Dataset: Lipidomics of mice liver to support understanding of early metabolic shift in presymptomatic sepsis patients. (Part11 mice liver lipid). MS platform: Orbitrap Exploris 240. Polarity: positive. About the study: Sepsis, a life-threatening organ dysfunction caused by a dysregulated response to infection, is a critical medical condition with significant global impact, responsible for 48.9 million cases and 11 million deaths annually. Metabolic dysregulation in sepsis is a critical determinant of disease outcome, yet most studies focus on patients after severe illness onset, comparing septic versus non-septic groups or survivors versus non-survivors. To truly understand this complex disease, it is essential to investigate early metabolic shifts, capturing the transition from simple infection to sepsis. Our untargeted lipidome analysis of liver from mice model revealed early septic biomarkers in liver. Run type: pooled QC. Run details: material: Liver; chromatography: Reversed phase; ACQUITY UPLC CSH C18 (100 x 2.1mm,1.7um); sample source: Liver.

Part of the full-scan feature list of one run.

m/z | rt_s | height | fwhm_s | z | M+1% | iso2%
744.554 | 654 | 3.4e7 | 11 | 1 | 44 | 13
1044.204 | 669 | 1.2e7 | 27 | 1 | 97 | 96
834.220 | 682 | 5.7e7 | 11 | 1 | 78 | 68
862.251 | 684 | 5.6e6 | 11 | 1 | 82 | 65
712.289 | 685 | 6.0e6 | 11 | 1 | 67 | 47
1044.204 | 706 | 7.7e6 | 18 | 1 | 99 | 96
1012.268 | 723 | 8.0e6 | 12 | 1 | 91 | 84
984.237 | 724 | 1.7e7 | 13 | 1 | 96 | 87
1044.204 | 732 | 8.1e6 | 13 | 1 | 97 | 94
684.203 | 734 | 1.9e7 | 11 | 1 | 66 | 49
892.298 | 751 | 2.3e8 | 11 | 1 | 84 | 72
788.616 | 751 | 2.9e7 | 15 | 1 | 51 | 13
920.329 | 751 | 1.3e7 | 10 | 1 | 83 | 71
908.238 | 757 | 1.6e7 | 12 | 1 | 85 | 79
1012.267 | 762 | 1.1e7 | 12 | 1 | 90 | -
1015.267 | 762 | 5.6e6 | 12 | - | - | -
984.237 | 764 | 3.1e7 | 16 | 1 | 92 | 86
1040.299 | 764 | 7.4e6 | 12 | 1 | 98 | 94
1014.267 | 764 | 9.6e6 | 12 | - | - | -
1012.268 | 781 | 9.5e6 | 10 | 1 | 92 | 87
615.496 | 786 | 2.3e7 | 5 | 1 | 39 | 10
610.541 | 787 | 3.3e7 | 5 | 1 | 44 | 10
631.470 | 787 | 8.5e6 | 6 | 1 | 42 | 14
638.572 | 787 | 5.9e6 | 5 | 1 | 44 | 13
774.253 | 787 | 6.2e7 | 4 | 1 | 74 | 60
667.177 | 787 | 2.3e7 | 5 | 1 | 63 | 46
757.226 | 787 | 1.5e7 | 5 | 1 | 69 | 61
1113.334 | 790 | 5.8e6 | 5 | - | - | -
1072.308 | 791 | 2.3e9 | 5 | 1 | 102 | 99
1129.371 | 791 | 1.2e8 | 5 | 1 | 91 | 63
1128.370 | 791 | 1.1e8 | 5 | - | - | -
1100.337 | 791 | 4.9e7 | 5 | 1 | 101 | 101
202.078 | 791 | 3.9e7 | 4 | 1 | 9 | -
1114.353 | 791 | 2.1e7 | 5 | 1 | 100 | 98
1073.460 | 791 | 1.7e7 | 4 | 1 | 92 | 61
1073.155 | 791 | 1.6e7 | 5 | 1 | 88 | 66
1073.429 | 791 | 1.4e7 | 4 | 1 | 77 | 54
1037.268 | 791 | 1.3e7 | 4 | 1 | 67 | 70
1093.236 | 791 | 1.0e7 | 4 | 1 | 107 | -
1074.184 | 791 | 1.0e7 | 5 | 1 | 55 | -
355.070 | 791 | 9.8e6 | 5 | 1 | 25 | 27
299.062 | 791 | 9.7e6 | 5 | 1 | 19 | -
359.029 | 791 | 9.2e6 | 5 | 1 | 35 | -
1099.321 | 791 | 7.7e6 | 5 | - | - | -
1073.187 | 791 | 7.5e6 | 5 | - | - | -
1073.112 | 791 | 6.0e6 | 5 | - | - | -
1081.301 | 791 | 5.3e6 | 5 | 1 | 40 | -
814.632 | 791 | 1.0e7 | 7 | - | - | -
268.978 | 791 | 8.8e6 | 5 | - | - | -
203.086 | 791 | 6.7e6 | 5 | - | - | -
285.010 | 791 | 6.2e6 | 5 | - | - | -
1073.504 | 791 | 5.3e6 | 5 | - | - | -
968.211 | 792 | 9.7e6 | 5 | 1 | 89 | 56
1040.300 | 793 | 2.9e7 | 4 | 1 | 95 | 80
967.211 | 793 | 9.0e6 | 5 | - | - | -
848.272 | 793 | 1.2e8 | 4 | 1 | 85 | 71
636.556 | 793 | 6.3e7 | 5 | 1 | 45 | 12
641.512 | 793 | 2.9e7 | 4 | 1 | 39 | 11
657.485 | 793 | 8.8e6 | 4 | 1 | 46 | 21
1059.255 | 793 | 7.5e6 | 7 | 1 | 102 | 67
1012.266 | 793 | 7.2e6 | 9 | 1 | 89 | 86
1058.254 | 793 | 6.8e6 | 8 | - | - | -
984.237 | 797 | 5.0e7 | 9 | 1 | 94 | 86
774.253 | 797 | 9.4e6 | 4 | 1 | 76 | 61
908.238 | 802 | 7.7e6 | 4 | 1 | 90 | 75
1044.204 | 803 | 3.2e7 | 5 | 1 | 96 | 97
1100.267 | 803 | 1.4e7 | 5 | 1 | 100 | 103
1134.254 | 804 | 2.5e7 | 6 | 1 | 103 | 104
1192.316 | 804 | 9.4e6 | 5 | 1 | 73 | -
1190.316 | 804 | 8.7e6 | 5 | - | - | -
1072.234 | 804 | 7.8e6 | 6 | 1 | 107 | 95
744.206 | 805 | 1.2e7 | 4 | 1 | 72 | 57
1194.221 | 805 | 9.2e6 | 20 | 1 | 109 | -
924.270 | 806 | 1.6e7 | 4 | 1 | 88 | 78
786.307 | 809 | 2.5e7 | 3 | 1 | 71 | 57
984.237 | 810 | 1.1e8 | 5 | 1 | 96 | 87
1040.298 | 810 | 2.8e7 | 4 | 1 | 95 | 88
1012.267 | 810 | 2.3e7 | 4 | 1 | 88 | 86
1026.283 | 810 | 1.1e7 | 5 | 1 | 94 | 93
991.188 | 810 | 1.0e7 | 5 | 1 | 67 | 32
990.184 | 810 | 1.0e7 | 5 | - | - | -
989.189 | 810 | 9.1e6 | 5 | - | - | -
1005.166 | 810 | 8.0e6 | 5 | 1 | 86 | 93
967.212 | 810 | 7.3e6 | 3 | 1 | 78 | 76
924.270 | 812 | 9.0e7 | 3 | 1 | 86 | 79
952.301 | 812 | 1.1e7 | 3 | 1 | 87 | 69
817.193 | 812 | 5.9e6 | 3 | 1 | 74 | 65
966.317 | 814 | 6.9e8 | 3 | 1 | 91 | 81
982.257 | 814 | 3.4e7 | 3 | 1 | 96 | -
994.348 | 814 | 2.2e7 | 3 | 1 | 90 | 75
1023.380 | 814 | 2.2e7 | 3 | 1 | 84 | 49
1022.379 | 814 | 2.1e7 | 3 | - | - | -
1012.264 | 814 | 1.4e7 | 3 | 1 | 95 | -
1015.263 | 814 | 7.5e6 | 3 | 1 | 54 | 21
1009.363 | 814 | 5.8e6 | 3 | 1 | 86 | 48
1039.321 | 815 | 8.3e6 | 3 | - | - | -
1038.319 | 815 | 7.1e6 | 3 | - | - | -
892.298 | 815 | 5.8e6 | 4 | 1 | 58 | 56
813.684 | 816 | 6.0e7 | 5 | 1 | 59 | 19
1188.370 | 816 | 1.9e7 | 5 | - | - | -
